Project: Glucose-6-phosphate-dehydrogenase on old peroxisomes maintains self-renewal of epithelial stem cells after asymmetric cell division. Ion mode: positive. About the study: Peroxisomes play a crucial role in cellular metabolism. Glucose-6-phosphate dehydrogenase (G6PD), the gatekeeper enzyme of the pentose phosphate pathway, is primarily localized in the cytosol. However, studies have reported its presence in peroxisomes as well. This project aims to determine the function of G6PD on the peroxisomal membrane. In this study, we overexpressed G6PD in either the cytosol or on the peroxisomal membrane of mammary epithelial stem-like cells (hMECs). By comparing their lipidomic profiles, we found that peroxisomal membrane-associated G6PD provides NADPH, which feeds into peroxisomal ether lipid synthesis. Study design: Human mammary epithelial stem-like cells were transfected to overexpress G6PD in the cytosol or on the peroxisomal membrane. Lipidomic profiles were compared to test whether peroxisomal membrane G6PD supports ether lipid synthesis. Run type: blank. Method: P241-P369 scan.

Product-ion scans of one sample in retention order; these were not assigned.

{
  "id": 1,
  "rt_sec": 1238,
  "peak_list": [[625.400, 58], [634.700, 58], [641.300, 71], [642.500, 59], [643.400, 71], [684.400, 79], [696.100, 58], [698.200, 95], [699.700, 59], [702.700, 65], [703.400, 59], [717.400, 90], [723.000, 69], [752.600, 64], [756.300, 63], [761.100, 59], [764.700, 59], [769.100, 100], [815.300, 91], [848.300, 58]]
}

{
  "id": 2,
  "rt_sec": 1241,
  "peak_list": [[601.200, 71], [626.100, 59], [640.200, 61], [641.600, 60], [642.900, 86], [652.600, 60], [659.900, 59], [686.300, 100], [698.600, 71], [716.200, 68], [716.900, 74], [725.000, 66], [728.400, 60], [735.700, 60], [757.800, 72], [776.700, 65], [789.700, 59], [812.000, 59], [834.500, 71], [841.600, 59]]
}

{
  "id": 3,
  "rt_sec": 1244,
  "peak_list": [[617.300, 67], [617.900, 53], [623.400, 74], [625.100, 53], [630.800, 53], [641.100, 80], [654.500, 87], [687.400, 74], [699.300, 65], [700.800, 57], [702.200, 54], [716.300, 57], [716.800, 100], [732.200, 94], [756.100, 60], [777.400, 53], [778.000, 68], [835.200, 64], [848.000, 54], [848.900, 89]]
}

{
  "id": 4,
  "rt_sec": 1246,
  "peak_list": [[614.600, 58], [635.500, 53], [648.000, 61], [663.000, 45], [666.700, 44], [674.000, 63], [699.200, 57], [716.400, 46], [716.900, 60], [718.000, 60], [719.300, 49], [723.100, 100], [723.600, 90], [724.400, 54], [743.100, 59], [747.100, 53], [768.900, 45], [772.600, 44], [776.600, 64], [815.200, 45]]
}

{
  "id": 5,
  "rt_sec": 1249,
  "peak_list": [[608.800, 67], [610.500, 41], [623.000, 40], [637.800, 61], [640.900, 56], [687.000, 65], [700.500, 68], [709.200, 42], [710.300, 40], [713.600, 53], [716.500, 80], [717.900, 65], [719.600, 40], [723.200, 100], [728.000, 55], [751.500, 49], [762.300, 41], [775.600, 60], [779.000, 40], [844.900, 56]]
}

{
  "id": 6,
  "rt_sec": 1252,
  "peak_list": [[607.300, 69], [608.500, 73], [609.100, 81], [610.700, 47], [613.300, 65], [628.800, 56], [664.200, 48], [698.600, 62], [711.500, 47], [716.300, 60], [716.900, 62], [717.600, 48], [723.100, 100], [724.300, 69], [724.800, 50], [742.500, 60], [747.700, 53], [763.300, 60], [787.300, 47], [809.600, 47]]
}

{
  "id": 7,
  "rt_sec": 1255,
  "peak_list": [[606.100, 57], [609.700, 57], [632.000, 57], [640.800, 89], [641.300, 60], [657.200, 73], [675.700, 67], [688.600, 67], [689.500, 65], [691.500, 65], [698.700, 65], [710.700, 79], [717.400, 72], [725.500, 65], [739.300, 71], [758.300, 65], [800.800, 100], [828.400, 98], [841.900, 57], [849.200, 57]]
}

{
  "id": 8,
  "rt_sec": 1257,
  "peak_list": [[600.500, 53], [619.800, 54], [637.600, 77], [645.800, 54], [653.100, 54], [681.100, 54], [698.600, 59], [716.500, 94], [717.000, 66], [717.900, 86], [720.000, 54], [723.900, 100], [729.300, 54], [783.400, 54], [812.900, 54], [822.300, 54], [825.900, 54], [833.400, 95], [834.500, 60], [835.300, 53]]
}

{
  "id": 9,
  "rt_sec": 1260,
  "peak_list": [[609.300, 62], [615.000, 61], [644.000, 69], [649.800, 83], [654.600, 62], [680.000, 61], [685.800, 75], [698.800, 83], [701.200, 100], [702.900, 88], [712.600, 88], [716.700, 95], [742.300, 87], [752.300, 61], [761.600, 62], [784.100, 62], [785.500, 73], [814.200, 62], [836.000, 62], [845.000, 71]]
}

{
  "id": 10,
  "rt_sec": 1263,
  "peak_list": [[618.200, 71], [634.300, 71], [641.200, 75], [642.900, 74], [643.600, 71], [649.400, 71], [660.800, 94], [669.600, 71], [670.500, 87], [679.000, 71], [682.500, 94], [705.600, 92], [708.600, 71], [751.900, 79], [779.200, 71], [792.200, 71], [795.200, 100], [810.900, 71], [827.600, 71], [833.000, 84]]
}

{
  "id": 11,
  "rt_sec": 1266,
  "peak_list": [[615.900, 92], [622.100, 72], [623.700, 96], [635.300, 81], [638.800, 72], [640.600, 77], [643.200, 89], [648.700, 72], [671.000, 94], [678.200, 82], [687.100, 72], [691.800, 100], [712.800, 88], [739.200, 72], [755.800, 72], [766.200, 77], [813.500, 72], [817.100, 72], [824.500, 72], [840.200, 96]]
}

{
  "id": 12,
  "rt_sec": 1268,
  "peak_list": [[621.200, 64], [627.400, 73], [628.500, 64], [632.200, 63], [641.500, 64], [650.100, 87], [687.000, 78], [688.600, 78], [704.600, 64], [729.300, 89], [740.200, 66], [764.000, 100], [768.000, 78], [768.500, 89], [772.600, 94], [779.000, 64], [782.600, 64], [803.500, 84], [804.200, 79], [845.800, 86]]
}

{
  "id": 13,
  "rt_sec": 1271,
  "peak_list": [[600.900, 75], [625.600, 59], [629.600, 100], [632.900, 67], [639.100, 83], [640.900, 91], [644.400, 59], [651.600, 59], [655.300, 59], [668.200, 59], [671.300, 64], [681.200, 59], [686.900, 59], [698.900, 60], [742.600, 59], [777.000, 69], [779.500, 81], [811.300, 59], [816.900, 69], [841.000, 59]]
}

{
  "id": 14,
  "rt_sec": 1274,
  "peak_list": [[600.900, 100], [601.500, 66], [613.500, 59], [615.000, 73], [617.300, 73], [620.800, 58], [628.800, 78], [698.600, 65], [700.900, 84], [706.100, 59], [711.800, 59], [720.700, 65], [724.700, 92], [743.400, 62], [763.800, 59], [767.500, 59], [776.400, 75], [778.000, 88], [834.500, 58], [844.600, 70]]
}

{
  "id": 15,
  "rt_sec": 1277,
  "peak_list": [[617.200, 94], [626.100, 96], [641.200, 100], [647.500, 79], [688.900, 84], [707.500, 64], [717.300, 77], [725.600, 64], [726.900, 73], [728.500, 85], [732.500, 85], [761.400, 96], [764.600, 64], [777.000, 77], [785.400, 80], [798.000, 64], [807.400, 64], [824.000, 64], [833.400, 64], [845.200, 81]]
}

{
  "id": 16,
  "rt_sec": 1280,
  "peak_list": [[602.000, 76], [607.500, 54], [633.500, 54], [639.200, 54], [640.700, 60], [641.100, 58], [685.500, 54], [691.800, 82], [694.800, 54], [698.800, 59], [720.800, 54], [742.400, 73], [743.200, 70], [745.400, 65], [748.100, 80], [756.600, 92], [772.700, 75], [816.800, 100], [830.500, 54], [847.100, 54]]
}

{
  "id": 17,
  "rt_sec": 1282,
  "peak_list": [[626.900, 76], [658.400, 58], [659.500, 78], [684.400, 58], [693.700, 58], [697.800, 98], [698.400, 100], [716.700, 71], [723.900, 70], [732.700, 58], [740.600, 58], [753.000, 64], [758.700, 58], [781.100, 58], [784.700, 58], [786.800, 58], [788.400, 58], [794.100, 58], [822.300, 70], [848.700, 91]]
}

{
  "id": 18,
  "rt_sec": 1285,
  "peak_list": [[605.900, 60], [618.300, 60], [622.000, 61], [645.000, 71], [648.000, 61], [657.100, 97], [669.800, 85], [674.600, 60], [675.500, 92], [689.200, 60], [690.700, 60], [716.700, 60], [729.700, 60], [744.600, 100], [745.500, 94], [765.100, 60], [772.000, 76], [798.500, 60], [808.400, 75], [841.200, 60]]
}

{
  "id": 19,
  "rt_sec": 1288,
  "peak_list": [[606.300, 70], [611.600, 70], [625.200, 70], [638.200, 70], [640.300, 82], [654.300, 70], [660.000, 71], [687.900, 100], [709.500, 85], [715.900, 70], [719.500, 70], [764.000, 83], [765.800, 70], [769.500, 70], [788.200, 70], [791.800, 70], [797.500, 70], [804.800, 71], [814.200, 70], [840.200, 70]]
}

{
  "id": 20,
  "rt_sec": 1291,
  "peak_list": [[606.900, 64], [609.000, 64], [616.400, 64], [622.600, 76], [623.600, 64], [627.800, 64], [630.900, 64], [640.300, 64], [646.000, 64], [676.000, 76], [679.400, 64], [690.400, 64], [698.300, 70], [699.700, 64], [712.000, 75], [733.100, 64], [761.300, 64], [764.800, 64], [798.100, 64], [829.200, 100]]
}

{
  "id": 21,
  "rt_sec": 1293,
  "peak_list": [[603.900, 63], [624.300, 63], [626.900, 73], [630.800, 91], [640.500, 72], [646.700, 63], [656.000, 63], [659.600, 63], [663.300, 63], [666.600, 68], [675.500, 71], [676.200, 85], [699.500, 100], [709.200, 73], [716.700, 89], [724.700, 63], [728.300, 63], [760.000, 63], [767.100, 85], [784.600, 63]]
}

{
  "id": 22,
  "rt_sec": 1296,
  "peak_list": [[626.400, 99], [640.600, 87], [655.200, 57], [657.700, 87], [666.200, 98], [667.000, 79], [676.200, 72], [700.600, 97], [708.400, 88], [709.200, 57], [712.900, 84], [720.400, 73], [743.600, 67], [751.900, 94], [754.700, 100], [759.000, 73], [772.500, 74], [776.100, 79], [776.700, 70], [783.500, 93]]
}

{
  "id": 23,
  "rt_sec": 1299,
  "peak_list": [[617.000, 74], [619.100, 61], [628.200, 74], [640.400, 73], [643.000, 62], [656.900, 72], [666.600, 56], [685.500, 77], [691.000, 52], [717.100, 89], [732.000, 60], [736.100, 61], [758.700, 100], [763.500, 64], [774.500, 84], [787.600, 62], [796.800, 74], [798.700, 52], [802.400, 52], [832.300, 81]]
}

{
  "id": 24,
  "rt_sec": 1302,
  "peak_list": [[604.900, 60], [628.700, 44], [640.400, 46], [641.300, 65], [642.700, 47], [654.800, 54], [657.500, 54], [660.900, 44], [661.600, 100], [662.000, 93], [662.800, 64], [663.900, 41], [676.200, 43], [692.200, 53], [692.900, 45], [698.700, 45], [717.700, 39], [767.300, 67], [773.400, 39], [835.200, 52]]
}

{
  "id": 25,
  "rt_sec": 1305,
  "peak_list": [[601.500, 36], [608.900, 36], [630.500, 56], [634.900, 36], [654.200, 59], [658.100, 44], [661.200, 59], [662.000, 100], [666.400, 54], [674.300, 51], [675.900, 39], [677.600, 36], [715.600, 37], [716.600, 48], [754.600, 44], [763.700, 50], [783.900, 48], [796.600, 36], [799.000, 52], [847.300, 51]]
}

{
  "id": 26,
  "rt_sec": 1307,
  "peak_list": [[631.500, 33], [636.000, 32], [654.200, 24], [660.500, 23], [661.400, 48], [663.100, 30], [673.100, 25], [674.800, 38], [675.600, 100], [676.900, 28], [680.100, 37], [699.500, 32], [700.700, 22], [726.300, 24], [745.200, 26], [771.300, 23], [778.200, 34], [784.400, 22], [791.700, 22], [817.700, 22]]
}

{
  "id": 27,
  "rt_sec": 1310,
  "peak_list": [[674.200, 3], [675.300, 100], [675.900, 69], [676.900, 11], [677.900, 2]]
}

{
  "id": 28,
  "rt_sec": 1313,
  "peak_list": [[674.500, 5], [675.500, 100], [676.800, 16], [677.900, 2]]
}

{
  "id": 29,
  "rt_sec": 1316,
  "peak_list": [[675.500, 100], [675.900, 92], [676.700, 10], [677.600, 2]]
}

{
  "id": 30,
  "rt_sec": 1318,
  "peak_list": [[675.800, 100], [677.000, 18], [678.000, 1]]
}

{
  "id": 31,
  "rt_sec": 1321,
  "peak_list": [[675.700, 100], [676.900, 17], [677.700, 5]]
}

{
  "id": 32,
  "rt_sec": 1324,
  "peak_list": [[624.300, 2], [656.900, 3], [658.800, 2], [662.400, 2], [667.800, 2], [674.200, 7], [675.800, 100], [676.900, 37], [677.600, 7], [678.100, 3], [690.200, 2], [692.300, 2], [709.300, 2], [716.700, 2], [732.100, 2], [739.800, 3], [753.000, 2], [768.000, 2], [768.500, 2], [834.300, 2]]
}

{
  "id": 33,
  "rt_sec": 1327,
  "peak_list": [[600.500, 2], [640.300, 2], [640.900, 2], [650.700, 2], [674.200, 5], [675.700, 100], [676.800, 23], [679.100, 2], [691.900, 2], [708.400, 1], [727.100, 2], [734.600, 1], [739.800, 1], [748.900, 1], [754.800, 2], [761.200, 2], [776.900, 2], [809.100, 2], [810.300, 1], [827.500, 1]]
}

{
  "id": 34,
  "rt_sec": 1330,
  "peak_list": [[603.900, 2], [619.100, 2], [640.800, 2], [666.400, 2], [670.800, 2], [673.700, 2], [674.300, 4], [675.900, 100], [676.900, 19], [677.800, 4], [696.300, 2], [698.500, 2], [712.900, 3], [717.200, 2], [719.100, 2], [722.800, 2], [725.800, 2], [737.500, 2], [772.300, 2], [841.100, 2]]
}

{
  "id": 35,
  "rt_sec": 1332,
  "peak_list": [[631.000, 3], [662.600, 3], [670.200, 4], [670.700, 4], [673.300, 5], [674.400, 10], [675.600, 100], [676.800, 32], [677.700, 7], [678.100, 6], [678.800, 4], [690.200, 3], [708.900, 4], [711.100, 4], [716.500, 3], [749.300, 3], [815.000, 4], [826.300, 3], [828.400, 4], [845.000, 4]]
}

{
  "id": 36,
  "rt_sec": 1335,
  "peak_list": [[621.400, 4], [639.100, 3], [642.800, 3], [660.700, 4], [674.000, 4], [674.500, 4], [675.300, 89], [676.000, 100], [676.600, 14], [677.000, 15], [678.900, 4], [684.600, 3], [690.200, 4], [692.900, 3], [716.500, 4], [717.500, 3], [719.000, 3], [776.600, 3], [828.300, 3], [843.500, 3]]
}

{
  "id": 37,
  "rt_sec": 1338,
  "peak_list": [[624.900, 5], [630.400, 4], [636.100, 4], [637.000, 6], [638.800, 6], [640.600, 4], [642.600, 5], [674.400, 10], [676.000, 100], [676.700, 38], [677.700, 8], [679.200, 5], [684.600, 7], [685.600, 5], [701.100, 4], [708.800, 7], [716.700, 6], [741.000, 5], [836.100, 7], [844.500, 4]]
}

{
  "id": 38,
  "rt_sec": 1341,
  "peak_list": [[600.400, 3], [607.100, 4], [617.300, 3], [668.700, 4], [670.800, 3], [674.400, 8], [675.800, 100], [676.700, 26], [677.700, 9], [679.000, 5], [704.000, 4], [706.000, 4], [713.500, 4], [715.700, 3], [718.800, 3], [741.100, 4], [748.300, 4], [768.400, 3], [779.400, 4], [828.900, 5]]
}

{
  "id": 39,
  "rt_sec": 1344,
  "peak_list": [[616.900, 8], [645.300, 8], [650.300, 8], [653.200, 6], [674.600, 23], [675.700, 100], [676.800, 28], [677.600, 7], [688.700, 7], [698.600, 7], [715.000, 7], [717.600, 7], [719.100, 7], [725.900, 8], [731.300, 7], [735.600, 8], [738.300, 9], [750.800, 8], [777.500, 7], [811.900, 7]]
}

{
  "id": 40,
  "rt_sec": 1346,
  "peak_list": [[603.900, 5], [629.900, 5], [664.300, 7], [672.500, 5], [675.900, 100], [676.700, 30], [678.100, 8], [682.000, 5], [698.100, 7], [698.900, 7], [718.400, 6], [730.200, 5], [743.200, 5], [754.900, 8], [766.700, 5], [773.400, 6], [790.400, 7], [808.200, 5], [813.900, 5], [846.900, 6]]
}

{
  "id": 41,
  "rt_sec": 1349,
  "peak_list": [[628.000, 7], [629.800, 6], [640.200, 5], [641.300, 5], [649.400, 8], [670.600, 8], [675.400, 92], [675.900, 100], [676.900, 25], [677.700, 6], [685.900, 6], [712.600, 6], [713.200, 6], [716.500, 5], [736.800, 6], [743.500, 5], [750.000, 6], [757.100, 6], [778.100, 6], [806.900, 5]]
}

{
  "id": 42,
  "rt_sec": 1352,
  "peak_list": [[619.200, 8], [656.000, 7], [661.200, 6], [669.500, 9], [674.500, 10], [675.500, 100], [676.000, 41], [676.900, 19], [677.700, 7], [683.600, 7], [699.900, 7], [700.500, 7], [709.300, 10], [765.700, 10], [766.600, 10], [778.800, 8], [784.200, 8], [821.400, 10], [842.800, 7], [844.900, 7]]
}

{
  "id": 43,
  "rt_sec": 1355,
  "peak_list": [[611.400, 12], [612.700, 13], [629.300, 11], [643.500, 16], [662.100, 17], [674.300, 14], [675.900, 100], [676.800, 30], [677.400, 23], [678.100, 14], [684.400, 14], [690.500, 19], [698.400, 13], [713.800, 12], [715.800, 11], [717.000, 13], [718.100, 12], [762.000, 13], [777.000, 11], [804.600, 13]]
}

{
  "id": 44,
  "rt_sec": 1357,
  "peak_list": [[610.800, 15], [615.100, 19], [624.900, 12], [640.700, 20], [642.500, 12], [653.000, 14], [658.300, 13], [668.700, 14], [674.200, 20], [675.300, 100], [675.700, 96], [677.000, 19], [677.900, 12], [699.900, 13], [712.500, 14], [713.000, 15], [718.400, 18], [727.100, 12], [752.600, 12], [819.300, 13]]
}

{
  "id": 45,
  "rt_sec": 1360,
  "peak_list": [[611.200, 10], [617.100, 9], [630.100, 9], [639.500, 9], [641.300, 15], [643.700, 11], [675.500, 100], [676.000, 70], [677.000, 18], [686.700, 13], [702.600, 10], [715.500, 9], [728.500, 9], [752.800, 12], [771.300, 9], [774.900, 9], [784.300, 9], [810.300, 9], [840.000, 9], [843.700, 9]]
}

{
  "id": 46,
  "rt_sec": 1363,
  "peak_list": [[619.000, 28], [623.400, 19], [639.400, 22], [643.200, 20], [649.400, 19], [651.500, 19], [673.200, 30], [675.800, 100], [678.100, 33], [694.200, 33], [707.700, 23], [723.800, 19], [725.900, 19], [727.000, 31], [740.400, 31], [741.000, 31], [767.100, 25], [783.200, 24], [799.900, 19], [816.600, 19]]
}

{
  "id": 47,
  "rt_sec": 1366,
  "peak_list": [[611.000, 23], [613.100, 20], [618.300, 20], [626.100, 20], [630.700, 22], [633.200, 24], [650.200, 28], [674.400, 26], [675.100, 65], [675.800, 100], [677.000, 42], [685.300, 28], [707.400, 32], [708.200, 23], [718.300, 35], [736.200, 20], [741.100, 26], [752.600, 24], [767.200, 20], [780.200, 20]]
}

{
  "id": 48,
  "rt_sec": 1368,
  "peak_list": [[610.200, 18], [641.200, 21], [643.400, 17], [648.100, 24], [651.100, 16], [668.400, 16], [675.800, 100], [677.500, 19], [687.200, 18], [712.300, 26], [718.300, 26], [727.100, 16], [752.800, 27], [754.200, 22], [778.600, 23], [795.800, 16], [804.600, 25], [839.100, 19], [844.300, 16], [848.100, 17]]
}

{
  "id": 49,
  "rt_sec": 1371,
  "peak_list": [[617.100, 32], [620.400, 27], [630.300, 25], [641.000, 42], [660.000, 25], [675.600, 100], [676.100, 69], [676.800, 32], [680.200, 26], [684.000, 30], [688.500, 39], [704.300, 36], [713.200, 36], [739.900, 29], [754.600, 36], [755.800, 28], [776.500, 27], [777.200, 26], [820.700, 39], [823.400, 29]]
}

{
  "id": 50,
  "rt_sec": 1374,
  "peak_list": [[625.000, 38], [628.500, 60], [635.800, 38], [639.500, 38], [642.200, 57], [657.400, 40], [675.500, 68], [676.000, 100], [677.000, 76], [697.200, 38], [699.200, 47], [700.900, 38], [705.600, 53], [709.200, 43], [726.900, 38], [755.000, 38], [760.900, 57], [773.700, 40], [777.100, 50], [782.600, 38]]
}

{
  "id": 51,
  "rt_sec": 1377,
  "peak_list": [[604.800, 35], [626.700, 32], [631.100, 32], [641.300, 29], [674.500, 41], [675.400, 100], [676.900, 38], [677.900, 41], [694.100, 39], [699.500, 35], [700.100, 29], [729.000, 41], [754.500, 41], [768.300, 31], [773.600, 27], [776.400, 39], [784.200, 34], [796.300, 32], [804.900, 29], [808.000, 33]]
}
